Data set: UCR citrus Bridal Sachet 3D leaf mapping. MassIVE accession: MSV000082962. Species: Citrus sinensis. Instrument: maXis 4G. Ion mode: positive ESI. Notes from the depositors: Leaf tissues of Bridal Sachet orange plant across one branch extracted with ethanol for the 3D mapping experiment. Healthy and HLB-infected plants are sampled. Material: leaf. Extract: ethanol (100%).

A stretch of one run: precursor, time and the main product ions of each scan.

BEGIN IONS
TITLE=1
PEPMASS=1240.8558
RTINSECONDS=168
303.0838 46
304.0898 10
449.1452 10
465.1375 11
476.1172 15
611.1964 18
630.1708 9
633.1802 100
634.1829 27
667.1627 10
END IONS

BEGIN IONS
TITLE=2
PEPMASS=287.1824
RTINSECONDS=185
197.0112 7
205.0092 9
207.0481 11
244.8839 7
287.1850 100
END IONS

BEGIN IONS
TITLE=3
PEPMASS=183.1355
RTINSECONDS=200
135.1075 12
139.0340 11
141.9586 13
159.9702 44
161.0040 15
163.0047 11
177.9746 10
177.9946 11
179.1097 18
183.1371 100
END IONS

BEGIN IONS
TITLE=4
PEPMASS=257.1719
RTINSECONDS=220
121.1006 8
150.9766 9
154.9291 12
212.9680 4
241.1395 7
252.9566 5
257.1723 100
END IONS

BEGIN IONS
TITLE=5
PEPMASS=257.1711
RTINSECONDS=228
161.0366 12
162.1348 12
193.0749 10
200.1012 11
217.0449 11
217.1845 10
250.0398 12
251.9372 10
255.1559 13
257.1704 100
END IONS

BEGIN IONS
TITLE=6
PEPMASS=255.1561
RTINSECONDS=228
128.9500 6
177.0613 9
180.0612 6
187.0278 8
199.9914 8
209.1129 13
213.9227 8
220.0179 6
246.1124 9
255.1551 100
END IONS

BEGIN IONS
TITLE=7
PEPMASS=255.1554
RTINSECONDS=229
128.1093 18
146.0335 17
166.0883 17
171.0135 14
177.0109 12
217.9392 14
228.1469 13
236.9520 19
240.0625 14
255.1550 100
END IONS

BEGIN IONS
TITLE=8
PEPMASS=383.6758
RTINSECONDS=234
130.0731 13
224.0751 13
311.1085 13
313.1387 12
322.2082 14
332.6682 14
369.6657 14
374.6705 17
375.1723 13
383.6758 100
END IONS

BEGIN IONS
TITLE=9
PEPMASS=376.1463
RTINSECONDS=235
130.0633 11
170.0590 13
229.0889 6
254.0615 6
290.0947 7
343.0726 7
353.0553 7
362.1476 9
362.6506 6
376.1486 100
END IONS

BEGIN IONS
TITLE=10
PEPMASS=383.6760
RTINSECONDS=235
130.0682 11
159.1147 9
174.0771 8
197.0913 8
227.0516 9
318.1283 11
332.0715 9
374.6735 8
381.9906 9
383.6788 100
END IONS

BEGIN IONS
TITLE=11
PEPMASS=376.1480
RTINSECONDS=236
130.0650 30
170.0532 12
171.0420 7
243.0399 11
276.1003 8
315.0314 7
333.9546 11
339.1418 8
374.1620 11
376.1477 100
END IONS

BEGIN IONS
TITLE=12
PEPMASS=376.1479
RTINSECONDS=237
130.0606 23
185.1001 12
195.0882 12
208.1293 10
289.1012 10
306.1164 12
341.1219 10
371.0771 10
374.1708 12
376.1483 100
END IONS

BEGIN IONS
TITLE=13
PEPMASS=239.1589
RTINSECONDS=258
125.0423 7
159.9719 9
162.0718 7
178.0179 8
205.9644 7
207.0282 12
213.0050 7
216.1104 10
218.0167 8
239.1615 100
END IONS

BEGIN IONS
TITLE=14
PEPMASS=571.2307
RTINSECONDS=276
116.0604 10
117.0673 30
127.0339 12
161.1246 10
177.1360 12
271.1111 11
323.1774 50
324.1729 15
569.2899 11
571.2277 100
END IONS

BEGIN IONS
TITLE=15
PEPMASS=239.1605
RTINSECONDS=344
98.0601 9
110.9758 11
116.0017 8
171.9867 14
196.9794 8
202.0849 8
206.0387 8
212.1465 10
221.0993 8
239.1597 100
END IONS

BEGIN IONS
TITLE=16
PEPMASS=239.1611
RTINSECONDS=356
146.0531 13
175.0374 9
198.1849 9
220.9847 9
221.0230 8
222.9551 11
224.1416 9
227.9523 12
228.0481 12
239.1601 100
END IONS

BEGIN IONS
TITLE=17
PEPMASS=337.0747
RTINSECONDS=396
206.9260 2
223.0114 2
252.9633 2
311.0835 3
316.9830 2
322.1492 3
334.0621 3
334.8965 2
335.0917 4
337.0743 100
END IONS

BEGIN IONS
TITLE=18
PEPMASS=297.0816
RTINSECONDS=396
75.0265 42
180.9821 43
248.9843 45
265.0144 81
266.9966 72
281.0481 100
283.0313 78
284.0339 60
285.0219 58
286.0030 48
END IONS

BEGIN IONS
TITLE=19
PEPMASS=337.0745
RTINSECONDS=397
196.0379 6
223.9242 5
225.0005 3
243.0979 5
299.0868 7
311.9596 4
315.0320 3
323.2186 4
335.3059 4
337.0724 100
END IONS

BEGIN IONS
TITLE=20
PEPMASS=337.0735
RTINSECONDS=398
145.0548 5
205.0111 7
205.9936 6
236.8522 5
237.0128 5
247.0807 7
289.0779 5
316.9027 4
335.1362 3
337.0739 100
END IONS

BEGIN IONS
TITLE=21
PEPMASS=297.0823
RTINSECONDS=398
180.9617 24
191.0032 17
196.9750 19
207.0317 18
225.0454 18
229.0179 23
266.9968 29
283.0336 100
284.0314 52
297.0842 38
END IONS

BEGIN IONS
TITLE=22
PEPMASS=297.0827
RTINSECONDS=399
187.0514 55
193.0888 62
213.1601 57
215.0294 55
246.0265 60
273.0393 49
281.0575 87
282.0502 100
283.0293 60
297.0833 62
END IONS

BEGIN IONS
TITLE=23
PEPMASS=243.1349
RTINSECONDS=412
84.9597 6
181.0796 12
187.1171 7
194.1082 7
203.0586 8
211.1520 8
214.0076 6
218.9908 8
240.9588 6
243.1358 100
END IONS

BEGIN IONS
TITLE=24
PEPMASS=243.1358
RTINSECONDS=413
80.9516 9
99.8755 14
132.9663 10
154.9669 10
177.0495 10
208.9818 10
228.0606 11
231.0865 9
237.9573 18
243.1364 100
END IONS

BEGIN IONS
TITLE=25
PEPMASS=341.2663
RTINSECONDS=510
163.0707 5
201.9692 5
235.9592 8
238.9449 9
272.0762 9
275.0489 11
295.9820 5
341.2686 100
END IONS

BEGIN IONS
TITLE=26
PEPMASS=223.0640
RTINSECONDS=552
153.9576 12
171.9684 12
185.0400 13
194.0497 25
200.9579 15
207.0328 14
209.0141 17
212.1501 28
212.9464 17
223.0606 100
END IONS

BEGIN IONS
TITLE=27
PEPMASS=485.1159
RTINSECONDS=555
373.0977 1
485.1138 100
END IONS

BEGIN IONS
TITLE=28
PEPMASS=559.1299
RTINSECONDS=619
207.0276 2
281.0478 3
291.0453 2
358.8838 2
374.0950 3
375.0892 2
504.9493 2
522.7454 2
551.7197 2
559.1337 100
END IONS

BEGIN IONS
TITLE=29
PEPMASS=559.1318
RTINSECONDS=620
223.0610 1
225.0503 1
298.0858 1
299.0710 1
342.0251 1
357.0673 1
372.0938 1
373.1020 2
374.0990 1
559.1321 100
END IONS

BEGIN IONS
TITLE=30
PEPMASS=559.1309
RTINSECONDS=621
223.0613 1
285.0054 1
285.0289 1
299.0735 1
301.0592 1
373.0964 3
374.0905 1
375.0989 1
555.1550 1
559.1310 100
END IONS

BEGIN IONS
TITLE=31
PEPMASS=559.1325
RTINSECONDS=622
197.0786 1
249.2163 2
283.0301 1
357.0677 3
371.0970 2
371.1501 2
373.0941 2
381.9777 2
417.2078 1
559.1312 100
END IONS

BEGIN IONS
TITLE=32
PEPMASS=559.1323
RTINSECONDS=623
133.0865 6
179.1343 6
233.2129 9
263.8951 5
316.7710 6
492.2956 5
512.9538 4
519.0947 6
531.5051 5
559.1323 100
END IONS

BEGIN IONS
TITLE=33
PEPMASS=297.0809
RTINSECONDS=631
82.0765 83
125.0601 62
195.0998 73
225.0449 100
228.0303 50
266.9727 43
281.0067 67
281.0456 83
295.1571 70
297.0819 92
END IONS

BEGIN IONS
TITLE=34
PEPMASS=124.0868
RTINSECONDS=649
83.0619 5
124.0864 100
END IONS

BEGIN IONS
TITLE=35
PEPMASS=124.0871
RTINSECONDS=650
111.5415 5
124.0867 100
END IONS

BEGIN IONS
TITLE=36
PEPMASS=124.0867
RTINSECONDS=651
123.0887 15
123.9420 7
124.0373 11
124.0859 100
124.1303 5
END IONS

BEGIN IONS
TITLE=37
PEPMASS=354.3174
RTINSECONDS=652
95.0201 7
131.0900 9
147.0945 11
237.9817 6
313.2948 21
331.3033 44
332.2997 7
349.3167 7
351.2749 9
354.3196 100
END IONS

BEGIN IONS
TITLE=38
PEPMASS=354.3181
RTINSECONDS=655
79.0266 18
111.1188 17
135.0834 16
215.9992 21
312.2845 16
313.2903 42
331.3022 69
332.3050 31
349.3183 23
354.3230 100
END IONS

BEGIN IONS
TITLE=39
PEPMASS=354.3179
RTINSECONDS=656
95.0158 13
131.0895 24
245.2365 15
313.2914 34
314.2928 19
331.3028 52
332.3095 14
333.2972 20
352.3531 14
354.3194 100
END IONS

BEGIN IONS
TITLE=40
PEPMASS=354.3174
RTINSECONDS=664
75.0286 6
77.0051 9
135.0826 10
295.2859 6
313.2950 23
314.2947 10
327.6929 11
331.3012 62
332.3013 9
354.3192 100
END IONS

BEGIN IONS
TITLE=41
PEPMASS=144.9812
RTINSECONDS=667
121.9674 92
131.9616 14
132.9634 11
133.9718 13
144.9781 100
END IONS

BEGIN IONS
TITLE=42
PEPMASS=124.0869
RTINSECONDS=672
123.0510 11
123.9688 3
124.0368 34
124.0860 100
END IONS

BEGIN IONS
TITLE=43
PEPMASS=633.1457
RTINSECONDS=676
223.0626 2
225.0591 5
277.2220 2
282.1433 3
300.0601 2
304.9793 2
372.0959 4
374.0986 2
377.9012 3
633.1513 100
END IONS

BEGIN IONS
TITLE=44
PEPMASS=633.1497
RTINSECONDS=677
223.0647 2
226.0445 1
283.0413 1
301.0577 1
371.1023 3
372.1029 2
373.0948 3
374.1022 1
447.1216 1
633.1510 100
END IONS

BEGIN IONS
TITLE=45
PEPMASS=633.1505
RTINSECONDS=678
223.0714 1
225.0431 2
287.0096 1
301.0651 1
355.0705 2
373.0982 3
374.0956 1
420.4085 2
447.1247 2
633.1512 100
END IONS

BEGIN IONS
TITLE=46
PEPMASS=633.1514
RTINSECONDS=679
162.9092 2
305.2438 2
341.1956 3
356.0626 3
359.0261 2
371.0993 3
373.0940 3
375.0990 2
431.2698 2
633.1536 100
END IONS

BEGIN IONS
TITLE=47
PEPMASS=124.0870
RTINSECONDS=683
123.0768 12
123.0902 11
123.8367 3
123.9672 8
124.0385 18
124.0863 100
END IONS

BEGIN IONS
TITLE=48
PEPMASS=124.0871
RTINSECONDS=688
115.9662 10
124.0870 100
END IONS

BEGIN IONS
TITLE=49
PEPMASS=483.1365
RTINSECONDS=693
117.9700 8
152.9612 8
225.0452 9
273.9046 7
299.0797 8
443.3358 10
447.7108 12
461.2616 8
481.1709 10
483.1393 100
END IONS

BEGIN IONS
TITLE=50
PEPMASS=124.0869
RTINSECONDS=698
123.0936 22
123.9632 6
124.0351 21
124.0858 100
END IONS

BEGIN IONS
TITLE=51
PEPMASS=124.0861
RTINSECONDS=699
84.0521 4
124.0851 100
END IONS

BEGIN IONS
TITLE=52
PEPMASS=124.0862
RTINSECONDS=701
83.0600 5
124.0862 100
END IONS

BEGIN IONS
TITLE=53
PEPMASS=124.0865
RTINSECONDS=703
123.0894 4
124.0338 11
124.0861 100
END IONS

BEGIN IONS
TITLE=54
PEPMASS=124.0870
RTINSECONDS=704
74.9078 4
124.0866 100
END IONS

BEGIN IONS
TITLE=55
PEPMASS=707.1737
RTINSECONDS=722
249.0372 4
255.0834 3
268.9828 3
281.0435 3
287.0012 3
299.0590 4
371.1253 3
373.0760 3
557.7754 3
707.1702 100
END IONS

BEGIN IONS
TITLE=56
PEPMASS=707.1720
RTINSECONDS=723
167.0510 1
225.0478 1
299.0645 2
301.0569 1
355.0721 2
371.0946 1
372.1024 1
373.0978 2
447.1224 2
707.1705 100
END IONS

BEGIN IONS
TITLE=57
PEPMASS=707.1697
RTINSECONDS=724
223.0584 1
299.0711 2
357.0688 1
358.0726 1
371.1036 2
372.0998 3
373.0985 2
374.0960 1
431.0934 2
707.1692 100
END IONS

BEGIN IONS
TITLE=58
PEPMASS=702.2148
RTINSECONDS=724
223.0623 37
225.0403 32
285.0158 37
299.0632 71
355.0687 61
359.0298 27
371.0979 100
372.0990 36
373.1051 51
429.0817 32
END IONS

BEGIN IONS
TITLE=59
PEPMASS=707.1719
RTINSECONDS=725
164.9874 1
225.0416 1
299.0798 1
355.0681 2
359.0154 1
372.0948 1
373.0974 2
429.0902 1
447.1183 1
707.1719 100
END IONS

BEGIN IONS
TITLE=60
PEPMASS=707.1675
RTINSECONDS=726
167.0551 8
375.0927 8
431.0850 8
504.6621 8
507.1238 8
537.4158 10
563.8434 9
704.3956 9
705.5115 8
707.1672 100
END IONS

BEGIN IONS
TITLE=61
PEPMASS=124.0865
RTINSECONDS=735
107.0590 2
124.0869 100
END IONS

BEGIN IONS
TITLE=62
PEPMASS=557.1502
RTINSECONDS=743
132.0962 4
195.9709 3
207.0319 3
223.0619 6
227.0419 4
301.0693 3
373.0891 4
532.4861 3
536.9783 3
557.1516 100
END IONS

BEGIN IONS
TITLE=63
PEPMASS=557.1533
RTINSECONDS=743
223.0602 3
287.0041 3
299.0705 3
371.0969 2
372.1009 4
375.0980 2
384.7432 2
547.4089 2
552.1632 2
557.1539 100
END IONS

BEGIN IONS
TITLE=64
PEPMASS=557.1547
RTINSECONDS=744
185.8871 4
213.0786 4
368.7578 4
372.0986 4
373.1031 5
384.7430 8
395.8651 4
447.1292 4
554.9835 4
557.1530 100
END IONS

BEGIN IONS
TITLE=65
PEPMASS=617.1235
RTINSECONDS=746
197.0712 14
199.2227 11
268.0059 10
287.9365 7
299.0580 12
299.0819 11
304.0143 8
311.8619 9
341.7954 7
617.1213 100
END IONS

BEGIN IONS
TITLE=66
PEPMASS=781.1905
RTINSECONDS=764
223.0668 4
299.0639 3
355.0676 4
356.0680 4
357.0688 3
360.0374 2
371.0985 4
372.1031 3
373.0966 4
781.1917 100
END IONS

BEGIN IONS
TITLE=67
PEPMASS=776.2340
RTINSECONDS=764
167.0556 36
225.0425 60
226.0426 31
285.0144 34
299.0607 92
355.0682 75
359.0305 41
371.1026 100
372.1051 27
445.1191 27
END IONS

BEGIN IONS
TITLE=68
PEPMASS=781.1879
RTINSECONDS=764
299.0637 3
355.0707 3
356.0708 2
371.0999 5
372.0977 5
373.1071 3
445.1198 2
447.1210 3
505.1072 3
781.1873 100
END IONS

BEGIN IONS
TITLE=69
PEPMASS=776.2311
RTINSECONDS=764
223.0647 69
225.0449 40
285.0114 44
299.0624 99
300.0614 42
355.0673 97
359.0261 55
371.0985 100
372.1012 37
445.1186 66
END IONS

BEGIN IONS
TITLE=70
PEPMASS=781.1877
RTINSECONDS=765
223.0588 2
285.0074 3
299.0674 3
355.0692 3
356.0692 3
359.0276 2
371.1010 9
372.1004 4
373.1007 6
781.1873 100
END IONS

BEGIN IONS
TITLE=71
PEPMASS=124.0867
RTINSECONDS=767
123.0430 1
123.0920 10
123.8927 1
123.9668 5
124.0370 17
124.0872 100
124.1353 1
END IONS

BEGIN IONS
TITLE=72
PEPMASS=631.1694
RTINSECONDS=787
108.9966 6
210.9109 7
227.0385 10
302.0594 6
360.0275 7
373.1021 7
446.1244 16
447.1100 8
448.1279 10
631.1696 100
END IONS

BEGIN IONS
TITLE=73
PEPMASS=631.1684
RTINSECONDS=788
190.8977 28
192.9878 11
223.0682 15
285.9937 14
301.0577 14
357.0602 22
373.0732 11
613.5395 18
629.4752 17
631.1687 100
END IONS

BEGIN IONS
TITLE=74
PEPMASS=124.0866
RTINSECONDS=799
104.9600 1
124.0864 100
END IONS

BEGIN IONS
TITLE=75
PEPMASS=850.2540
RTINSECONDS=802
223.0651 39
225.0438 45
266.9990 32
285.0073 56
299.0610 62
355.0717 100
359.0288 34
371.1024 53
372.1022 32
445.1243 37
END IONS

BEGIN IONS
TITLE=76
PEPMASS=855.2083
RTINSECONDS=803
299.0628 5
355.0710 9
356.0747 6
371.1043 9
372.1030 10
373.1025 8
445.1207 6
446.1241 6
447.1161 6
855.2101 100
END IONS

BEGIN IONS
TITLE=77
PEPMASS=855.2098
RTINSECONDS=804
285.0060 8
299.0586 12
355.0691 10
356.0632 9
371.1003 19
372.1047 25
373.1002 8
445.1195 9
447.1246 10
855.2092 100
END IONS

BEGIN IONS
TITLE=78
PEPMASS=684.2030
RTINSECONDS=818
167.0569 21
190.9052 21
221.0878 21
225.0419 29
239.0954 35
299.0635 29
355.0695 48
359.0327 32
429.0915 32
684.2029 100
END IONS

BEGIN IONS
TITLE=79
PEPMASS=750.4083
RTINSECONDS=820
487.1844 4
693.3530 9
694.3566 5
695.3452 7
709.3800 100
710.3854 43
711.3831 52
712.3768 14
713.3856 4
750.4079 4
END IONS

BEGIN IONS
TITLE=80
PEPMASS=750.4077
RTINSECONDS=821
271.0735 3
331.1456 3
693.3475 15
694.3524 3
695.3525 3
709.3815 100
710.3854 42
711.3823 41
712.3870 10
713.3755 3
END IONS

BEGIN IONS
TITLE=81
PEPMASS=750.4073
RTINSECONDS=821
220.0951 3
471.1537 4
693.3489 10
694.3450 4
695.3422 5
696.3531 2
709.3814 100
710.3831 41
711.3818 46
712.3873 14
END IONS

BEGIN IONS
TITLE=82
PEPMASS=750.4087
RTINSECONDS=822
219.0920 3
331.1406 4
487.1857 3
693.3503 12
694.3580 4
709.3797 100
710.3842 36
711.3804 49
712.3879 16
713.3817 5
END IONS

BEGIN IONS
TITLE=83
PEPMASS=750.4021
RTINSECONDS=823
331.1464 3
693.3475 9
694.3553 4
695.3480 5
696.3557 3
709.3777 100
710.3838 41
711.3774 46
712.3860 14
713.3780 4
END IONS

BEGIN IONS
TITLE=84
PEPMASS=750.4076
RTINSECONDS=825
331.1510 4
387.2047 2
487.1813 4
693.3542 8
695.3555 2
709.3804 100
710.3819 43
711.3812 38
712.3817 15
713.3918 3
END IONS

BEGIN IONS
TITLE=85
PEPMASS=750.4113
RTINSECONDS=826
219.0910 4
331.1444 3
487.1800 3
693.3497 10
695.3582 5
709.3801 100
710.3280 4
710.3861 44
711.3802 58
712.3724 15
END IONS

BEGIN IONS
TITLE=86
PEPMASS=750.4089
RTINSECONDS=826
215.9489 5
317.0211 6
331.1482 10
653.2949 5
693.3543 5
694.3648 8
709.3793 100
710.3823 43
711.3831 21
712.3765 26
END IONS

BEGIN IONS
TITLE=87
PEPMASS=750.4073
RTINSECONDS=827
335.0618 8
471.1541 5
693.3494 15
694.3506 9
696.3397 7
709.3837 100
710.3854 41
711.3847 55
712.3769 19
750.4139 6
END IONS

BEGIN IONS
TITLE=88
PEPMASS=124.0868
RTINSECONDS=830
84.0538 2
124.0865 100
END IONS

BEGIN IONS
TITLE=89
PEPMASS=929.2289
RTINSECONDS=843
149.0434 7
285.0080 8
299.0619 11
356.0711 12
359.0294 8
360.0309 7
371.1048 13
372.0991 15
373.1082 7
929.2223 100
END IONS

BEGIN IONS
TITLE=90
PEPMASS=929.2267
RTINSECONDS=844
285.0089 11
355.0690 6
361.0235 6
371.1086 14
373.1006 7
430.0843 5
445.1140 12
446.1196 10
925.2625 6
929.2275 100
END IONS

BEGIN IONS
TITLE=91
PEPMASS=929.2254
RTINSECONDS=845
225.0431 7
299.0595 8
355.0642 12
356.0684 8
371.1022 12
372.0820 8
372.1046 9
373.0921 6
446.1186 8
929.2296 100
END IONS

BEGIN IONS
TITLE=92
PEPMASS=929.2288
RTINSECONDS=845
195.0937 11
204.0632 14
227.0356 11
299.0556 16
317.8902 12
356.0400 12
371.0968 22
373.0983 24
446.1161 15
929.2302 100
END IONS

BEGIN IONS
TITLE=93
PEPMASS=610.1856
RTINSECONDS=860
167.0499 19
225.0411 24
239.0946 49
285.0132 56
286.0071 21
299.0617 37
355.0674 100
356.0741 43
419.0047 20
610.1843 95
END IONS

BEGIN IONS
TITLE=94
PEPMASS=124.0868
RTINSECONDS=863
123.0913 7
123.8518 1
123.9647 14
124.0378 16
124.0870 100
END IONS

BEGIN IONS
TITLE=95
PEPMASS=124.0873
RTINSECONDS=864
83.0596 4
124.0868 100
END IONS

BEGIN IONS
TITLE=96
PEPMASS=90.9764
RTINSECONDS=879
74.9397 8
78.9982 12
88.0045 100
89.0030 7
END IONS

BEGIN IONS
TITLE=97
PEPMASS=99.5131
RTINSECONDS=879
74.9426 4
88.0049 68
89.0044 9
91.0084 4
92.9488 4
97.0101 100
98.0054 37
END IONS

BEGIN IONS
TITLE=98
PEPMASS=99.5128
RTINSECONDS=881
88.0046 21
89.0050 11
90.9422 4
92.9433 2
96.0113 12
97.0100 100
97.1111 3
97.8700 6
98.0089 15
END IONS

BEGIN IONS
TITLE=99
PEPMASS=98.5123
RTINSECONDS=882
78.0000 20
82.9961 12
86.0048 19
87.0046 100
88.0041 66
88.0283 23
90.0037 21
95.0132 12
96.0111 87
97.0108 23
END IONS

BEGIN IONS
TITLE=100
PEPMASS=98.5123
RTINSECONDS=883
76.9959 5
77.9959 9
79.0191 8
86.0066 18
87.0064 100
88.0053 25
88.0232 10
91.9276 5
96.0101 64
97.0103 31
END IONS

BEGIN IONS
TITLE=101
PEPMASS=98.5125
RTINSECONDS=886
86.9836 4
87.0050 90
87.9153 2
88.0052 7
88.0226 5
95.0123 3
96.0099 100
97.0095 23
END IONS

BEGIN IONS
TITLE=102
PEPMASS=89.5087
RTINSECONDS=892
78.0024 6
79.0008 3
86.0062 6
87.0053 100
END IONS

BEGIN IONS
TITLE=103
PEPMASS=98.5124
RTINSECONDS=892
77.9977 5
86.0077 11
87.0054 92
87.1024 3
88.0252 3
89.9208 4
89.9634 3
90.9494 7
95.0117 7
96.0097 100
END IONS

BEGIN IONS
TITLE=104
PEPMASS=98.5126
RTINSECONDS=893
77.0106 2
78.0010 8
82.9984 6
86.0081 6
87.0051 100
87.0833 3
88.0052 5
90.9483 5
96.0098 69
97.0100 3
END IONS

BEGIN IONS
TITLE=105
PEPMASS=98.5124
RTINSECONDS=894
78.0000 7
87.0047 96
88.0037 8
89.0060 2
89.9649 3
95.0133 4
96.0098 100
96.0648 3
END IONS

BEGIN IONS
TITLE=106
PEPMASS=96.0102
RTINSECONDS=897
78.0001 16
82.9948 3
86.0052 3
87.0047 100
88.0052 3
88.0220 3
90.0144 3
90.9501 10
91.9990 2
96.0108 40
END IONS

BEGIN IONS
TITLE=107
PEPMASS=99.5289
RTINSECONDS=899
79.9977 9
86.0102 15
87.0058 100
87.0378 11
88.0079 12
90.9476 27
96.0096 55
96.1033 6
97.0109 47
98.0118 11
END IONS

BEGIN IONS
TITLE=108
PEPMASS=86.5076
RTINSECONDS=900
77.9931 84
78.0023 85
78.9982 100
83.0012 43
84.9582 69
END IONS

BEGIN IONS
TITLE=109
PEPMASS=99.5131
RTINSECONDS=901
78.0013 11
79.0019 4
86.0095 5
87.0067 100
88.0055 8
90.9501 6
95.0126 4
96.0116 29
97.0105 14
98.0103 6
END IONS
